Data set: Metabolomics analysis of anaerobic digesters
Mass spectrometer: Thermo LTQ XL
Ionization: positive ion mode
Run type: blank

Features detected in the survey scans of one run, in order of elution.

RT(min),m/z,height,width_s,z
7.59,193.142,5.1e3,8,-
7.60,81.988,2.1e4,17,-
7.60,171.068,8.1e3,15,-
7.60,67.029,5.5e3,10,-
7.62,281.189,5.4e3,7,-
7.62,105.042,5.2e3,10,-
7.63,74.096,7.1e4,10,-
7.63,112.895,2.5e4,32,-
7.63,204.141,8.8e3,27,-
7.65,164.103,1.5e4,10,-
7.65,288.117,1.0e4,5,-
7.65,197.164,1.0e4,22,-
7.65,56.049,6.0e3,31,-
7.68,166.113,7.6e3,40,-
7.68,343.296,6.0e3,10,-
7.70,60.044,3.8e5,9,-
7.70,111.091,1.5e4,15,-
7.70,96.921,1.5e4,9,-
7.70,325.073,1.0e4,11,-
7.70,196.952,9.8e3,11,-
7.70,225.134,8.8e3,38,-
7.70,146.099,8.0e3,34,-
7.70,399.999,5.8e3,28,-
7.70,496.420,5.8e3,11,-
7.70,503.334,5.4e3,14,-
7.73,111.066,7.9e3,26,-
7.74,119.089,5.5e3,6,-
7.74,213.934,5.3e3,9,-
7.76,164.106,5.3e4,5,-
7.76,114.091,2.0e4,5,-
7.76,411.321,1.3e4,23,-
7.76,325.071,9.5e3,8,-
7.76,286.122,8.8e3,7,-
7.76,102.067,6.9e3,7,-
7.76,286.238,4.9e3,7,-
7.77,286.107,1.3e4,9,-
7.77,286.121,1.1e4,25,-
7.77,83.060,9.8e3,11,-
7.77,449.216,6.6e3,5,-
7.79,155.087,1.5e4,15,-
7.79,104.992,6.7e3,9,-
7.79,150.094,5.2e3,13,-
7.80,146.094,1.7e4,4,-
7.80,80.993,5.2e3,12,-
7.80,95.024,5.2e3,13,-
7.80,415.324,5.1e3,10,-
7.82,172.152,5.8e3,10,-
7.83,100.112,6.1e3,30,-
7.85,165.109,1.4e5,17,-
7.85,166.106,8.7e4,90,-
7.85,218.033,5.6e3,19,-
7.85,101.107,5.1e3,6,-
7.86,281.189,8.0e3,14,-
7.86,56.049,7.8e3,27,-
7.88,112.895,2.0e4,39,-
7.88,202.180,1.4e4,11,-
7.88,182.031,6.2e3,21,-
7.88,87.091,5.8e3,10,-
7.89,118.086,8.5e4,27,-
7.89,268.097,1.7e4,16,-
7.89,391.284,9.1e3,96,-
7.91,192.141,2.9e4,30,-
7.91,59.062,6.8e3,6,-
7.92,263.178,9.0e3,24,-
7.92,60.045,6.7e3,5,-
7.95,60.044,3.8e5,8,-
7.95,286.107,1.2e4,5,-
7.95,79.029,5.9e3,26,-
7.95,167.110,5.0e3,24,-
7.97,178.122,2.4e4,11,-
7.97,164.079,1.3e4,34,-
7.97,164.140,9.6e3,34,-
7.97,247.211,9.4e3,6,-
7.97,164.096,7.6e3,16,-
7.97,166.115,6.7e3,13,-
8.00,107.055,1.1e4,9,-
8.00,399.999,8.0e3,20,-
8.00,104.739,5.5e3,7,-
8.01,146.980,6.6e3,7,-
8.01,82.052,5.3e3,6,-
8.03,95.060,1.1e4,38,-
8.04,124.088,1.0e4,11,-
8.06,109.076,3.3e4,14,-
8.06,172.152,7.6e3,9,-
8.06,158.013,6.5e3,6,-
8.06,102.068,5.7e3,15,-
8.07,95.024,5.8e3,6,-
8.10,60.044,3.8e5,15,-
8.10,192.141,3.7e4,9,-
8.10,325.072,1.4e4,10,-
8.10,123.111,7.9e3,20,-
8.10,139.991,5.9e3,13,-
8.12,104.992,1.2e4,35,-
8.12,232.144,6.2e3,11,-
8.14,123.089,2.3e4,7,-
8.14,268.103,1.6e4,6,-
8.14,286.107,1.4e4,13,-
8.14,288.117,1.2e4,36,-
8.14,297.991,7.4e3,6,-
8.15,123.095,9.4e3,12,-
8.15,123.096,9.0e3,19,-
8.17,97.076,1.1e4,21,-
8.17,243.287,8.6e3,72,-
8.17,150.094,8.6e3,8,-
8.17,100.112,7.5e3,10,-
8.17,166.116,6.2e3,9,-
8.18,111.092,1.4e4,19,-
8.18,286.120,1.2e4,22,-
8.18,80.993,6.7e3,12,-
8.18,286.125,6.5e3,6,-
8.18,217.105,5.7e3,11,-
8.21,164.103,1.8e4,15,-
8.21,114.091,1.4e4,18,-
8.23,192.141,3.6e4,7,-
8.23,146.094,1.5e4,8,-
8.23,268.098,1.1e4,6,-
8.23,107.055,1.1e4,5,-
8.23,164.124,8.2e3,11,-
8.23,480.280,7.5e3,26,-
8.23,82.970,7.5e3,22,-
8.23,281.189,6.5e3,5,-
8.27,165.109,1.5e5,25,1
8.27,382.028,7.5e3,20,-
8.29,64.015,2.3e5,9,-
8.29,212.086,1.1e4,74,-
8.29,289.113,8.8e3,35,-
8.29,269.100,7.2e3,22,-
8.29,82.052,6.2e3,6,-
8.30,124.087,8.2e3,34,-
8.30,146.099,7.8e3,25,-
8.32,411.322,7.2e3,6,-
8.32,254.157,6.3e3,9,-
8.33,123.089,2.4e4,7,-
8.33,73.076,1.0e4,14,-
8.33,95.060,9.3e3,36,-
8.33,83.060,5.4e3,6,-
8.35,611.355,7.7e3,34,-
8.36,256.964,7.7e3,5,-
8.38,326.067,1.1e4,28,-
8.38,60.057,7.1e3,7,-
8.39,266.157,2.0e4,9,-
8.39,123.131,6.2e3,6,-
8.39,547.402,6.2e3,10,-
8.39,100.112,6.0e3,7,-
8.41,192.141,3.3e4,17,-
8.41,146.093,1.5e4,8,-
8.41,107.055,1.4e4,5,-
8.41,114.091,1.1e4,7,-
8.41,182.031,8.7e3,27,-
8.41,146.980,7.1e3,5,-
8.41,77.071,6.0e3,9,-
8.41,95.024,5.4e3,8,-
8.41,123.052,5.3e3,17,-
8.41,79.029,5.2e3,8,-
8.41,262.201,4.9e3,6,-
8.42,256.973,7.0e3,22,-
8.44,109.076,2.0e4,17,-
8.44,178.125,1.9e4,14,-
8.47,74.096,9.9e4,53,-
8.47,325.072,1.6e4,24,-
8.47,139.991,5.2e3,15,-
8.48,286.120,1.5e4,8,-
8.48,79.991,7.0e3,9,-
8.50,146.094,1.1e4,5,-
8.50,104.739,7.2e3,27,-
8.50,277.104,5.2e3,5,-
8.51,64.015,2.2e5,14,-
8.51,97.076,1.0e4,5,-
8.53,463.302,1.3e4,54,-
8.53,87.091,7.2e3,8,-
8.54,241.049,5.4e3,7,-
8.56,60.057,1.3e4,10,-
8.56,129.102,8.5e3,14,-
8.57,98.975,9.4e3,7,-
8.59,123.090,2.6e4,10,-
8.59,286.121,2.4e4,15,-
8.59,455.350,1.2e4,9,-
8.60,286.124,9.1e3,9,-
8.63,64.015,2.1e5,5,-
8.63,112.895,2.4e4,28,-
8.63,316.985,6.8e3,5,-
8.63,144.982,6.5e3,24,-
8.65,114.091,1.5e4,9,-
8.65,456.351,5.9e3,6,-
8.65,168.122,5.1e3,10,-
8.66,60.057,1.2e4,6,-
8.68,95.024,5.5e3,5,-
8.69,64.015,2.2e5,5,-
8.69,164.106,2.5e4,13,-
8.69,59.066,9.2e3,10,-
8.69,204.015,8.7e3,11,-
8.69,590.425,8.4e3,17,-
8.69,338.967,8.1e3,16,-
8.69,240.999,8.1e3,9,-
8.69,59.053,7.5e3,9,-
8.69,158.984,7.1e3,5,-
8.69,195.122,5.6e3,5,-
8.69,213.934,5.1e3,17,-
8.69,104.739,5.0e3,8,-
8.69,79.029,4.8e3,4,-
8.71,117.113,1.0e5,18,-
8.71,268.097,2.4e4,22,-
8.71,87.091,5.1e3,5,-
8.71,82.052,4.9e3,11,-
8.72,60.044,2.8e5,9,-
8.72,192.141,3.4e4,14,-
8.72,81.987,2.0e4,11,-
8.72,325.073,1.8e4,17,-
8.72,111.091,5.5e3,8,-
8.74,568.332,5.7e3,6,-
8.74,67.029,5.0e3,7,-
8.75,382.028,7.8e3,18,-
8.77,60.057,1.2e4,5,-
8.77,109.076,9.9e3,15,-
8.77,59.066,9.3e3,5,-
8.77,107.055,8.2e3,15,-
8.77,207.159,7.2e3,51,-
8.77,143.994,5.3e3,6,-
8.78,60.063,5.2e4,20,-
8.78,59.073,1.1e4,21,-
8.78,503.333,8.5e3,15,-
8.78,56.049,5.8e3,19,-
8.80,153.090,5.0e4,19,-
8.80,59.061,3.0e4,5,-
8.80,104.992,1.3e4,36,-
8.80,260.044,6.6e3,5,-
8.81,456.351,6.8e3,12,-
8.84,60.044,3.0e5,4,-
8.84,155.154,8.2e3,22,-
8.86,158.985,9.1e3,11,-
8.86,66.149,8.4e3,130,-
8.86,503.376,6.8e3,5,-
8.86,65.019,6.5e3,13,-
8.87,286.098,5.9e3,14,-
8.87,163.132,5.5e3,8,-
8.87,170.146,5.4e3,15,-
8.89,345.169,5.0e3,7,-
8.90,59.053,1.0e4,10,-
8.92,140.001,2.2e5,43,-
8.92,60.057,1.5e4,9,-
8.92,378.321,9.1e3,22,-
8.92,164.049,5.7e3,22,-
8.92,242.088,5.3e3,6,-
8.93,165.109,6.6e4,12,-
8.95,459.350,7.0e3,9,-
8.98,321.131,7.7e3,22,-
8.98,195.122,5.8e3,6,-
8.98,139.992,5.6e3,13,-
9.00,81.044,8.9e3,14,-
9.00,391.224,5.6e3,6,-
9.01,104.992,2.2e4,30,-
9.01,254.157,7.9e3,31,-
9.01,166.113,7.0e3,15,-
9.01,164.171,5.0e3,20,-
9.03,286.105,2.0e4,11,-
9.03,524.305,1.0e4,24,-
9.03,129.102,9.5e3,8,-
9.03,411.321,8.9e3,65,-
9.03,59.063,6.5e3,7,-
9.03,568.331,6.5e3,10,-
9.03,204.995,5.9e3,10,-
9.04,64.015,3.2e5,23,-
9.06,286.122,2.0e4,24,-
9.06,200.027,1.2e4,11,-
9.06,213.934,9.6e3,18,-
9.06,480.280,8.3e3,23,-
9.06,139.990,5.2e3,30,-
9.07,181.028,2.2e5,60,1
9.07,165.109,7.8e4,8,-
9.07,455.347,2.5e4,20,-
9.07,286.120,2.5e4,20,-
9.07,286.106,2.2e4,25,-
9.07,164.116,8.5e3,23,-
9.07,200.018,7.6e3,16,-
9.07,95.060,6.2e3,14,-
9.09,60.044,3.5e5,12,-
9.09,141.005,9.4e3,41,-
9.09,144.982,7.5e3,6,-
9.09,262.981,6.6e3,21,-
9.09,590.425,6.6e3,14,-
9.10,81.988,2.7e4,12,-
9.10,256.964,1.9e4,25,-
9.10,136.941,7.9e3,9,-
9.10,107.055,7.2e3,10,-
9.10,79.028,6.1e3,10,-
9.11,153.090,6.6e4,30,-
9.11,81.987,3.5e4,30,-
9.11,155.087,2.0e4,28,-
9.13,60.057,1.6e4,20,-
9.13,284.085,6.3e3,11,-
9.16,199.039,3.8e4,67,-
9.16,325.069,1.5e4,7,-
9.16,104.107,1.0e4,26,-
9.16,456.351,9.8e3,11,-
9.16,65.019,7.4e3,17,-
9.18,206.046,1.2e4,19,-
9.18,524.305,1.1e4,22,-
9.18,362.025,7.9e3,7,-
9.19,117.113,1.1e5,40,-
9.19,158.996,8.8e4,25,-
9.19,297.991,2.3e4,37,-
9.19,247.166,9.4e3,19,-
9.21,325.073,2.7e4,23,-
9.22,192.141,7.9e4,27,-
9.22,166.113,8.0e3,18,-
9.25,60.044,3.2e5,9,-
9.25,64.015,3.1e5,8,-
9.25,198.950,1.3e4,25,-
9.27,165.109,6.6e4,16,-
9.27,98.975,1.5e4,16,-
9.27,170.146,6.9e3,23,-
9.28,96.921,1.4e4,26,-
9.28,306.263,9.9e3,56,-
9.28,286.129,9.8e3,9,-
9.28,269.101,9.5e3,8,-
9.28,150.094,7.4e3,13,-
9.28,193.142,6.2e3,25,-
9.29,324.061,9.1e3,15,-
9.29,321.131,7.1e3,14,-
9.29,183.047,7.0e3,8,-
9.31,64.015,3.6e5,4,-
9.31,294.929,3.2e4,43,-
9.31,268.102,2.1e4,28,-
9.31,179.035,1.4e4,21,-
9.31,109.076,9.0e3,5,-
9.31,60.349,8.3e3,66,-
9.31,208.044,5.8e3,16,-
9.31,286.254,5.4e3,15,-
9.32,60.044,3.5e5,10,-
9.32,499.373,1.4e4,24,-
9.32,237.979,1.1e4,9,-
9.32,546.400,8.4e3,12,-
9.35,286.106,2.4e4,27,-
9.35,81.044,8.4e3,15,-
9.37,170.128,9.0e4,31,-
9.37,325.072,4.0e4,10,-
9.38,181.033,6.1e3,13,-
9.40,60.057,1.6e4,8,-
9.40,158.985,1.2e4,14,-
9.40,480.280,7.9e3,10,-
9.40,194.668,7.3e3,66,-
9.40,202.969,7.2e3,8,-
9.41,326.065,2.6e4,10,-
9.41,309.098,1.7e4,10,-
9.41,346.163,9.6e3,37,-
9.41,419.276,9.6e3,6,-
9.41,56.049,5.4e3,7,-
9.43,201.026,3.9e4,76,-
9.43,278.955,2.8e4,98,-
9.43,354.941,2.1e4,39,-
9.43,114.892,1.5e4,49,-
9.43,262.981,1.2e4,33,-
9.43,151.096,7.9e3,7,-
9.43,288.120,7.9e3,7,-
9.43,159.999,7.3e3,6,-
9.44,136.940,3.7e5,26,-
9.44,214.083,7.2e3,12,-
9.47,316.985,2.3e4,42,-
9.47,204.016,1.4e4,23,-
9.47,96.921,1.4e4,17,-
9.47,122.964,8.1e3,37,-
9.49,120.966,1.2e5,35,-
9.49,326.067,4.2e4,26,-
9.49,80.993,1.6e4,25,-
9.49,256.939,9.0e3,22,-
9.49,207.159,7.2e3,9,-
9.49,184.045,6.7e3,12,-
9.49,65.019,5.8e3,10,-
9.49,81.044,5.0e3,6,-
9.50,165.109,7.8e4,5,-
9.50,286.120,2.7e4,29,-
9.50,391.283,1.0e4,11,-
9.50,324.060,9.1e3,9,-
9.50,124.095,5.4e3,7,-
9.52,158.985,1.1e4,25,-
9.52,104.107,1.1e4,4,-
9.53,325.073,6.2e4,14,-
9.53,200.018,9.2e3,15,-
9.53,83.060,8.9e3,10,-
9.53,59.053,8.2e3,33,-
9.55,112.895,3.8e4,31,-
9.55,98.975,1.2e4,13,-
9.56,60.044,3.5e5,8,-
9.56,268.097,3.0e4,4,-
9.56,182.031,1.5e4,14,-
9.56,242.087,1.2e4,22,-
9.56,234.917,1.0e4,41,-
9.56,243.287,9.6e3,15,-
9.56,267.172,9.1e3,14,-
9.56,311.096,7.4e3,7,-
9.56,56.049,7.2e3,10,-
9.56,199.180,7.1e3,17,-
9.56,286.254,6.8e3,5,-
9.56,419.277,6.5e3,7,-
9.58,196.952,1.5e5,83,1
9.58,192.141,1.0e5,18,-
9.58,206.046,7.9e3,6,-
9.58,151.096,7.1e3,9,-
9.58,286.044,6.7e3,10,-
9.59,165.109,9.9e4,5,-
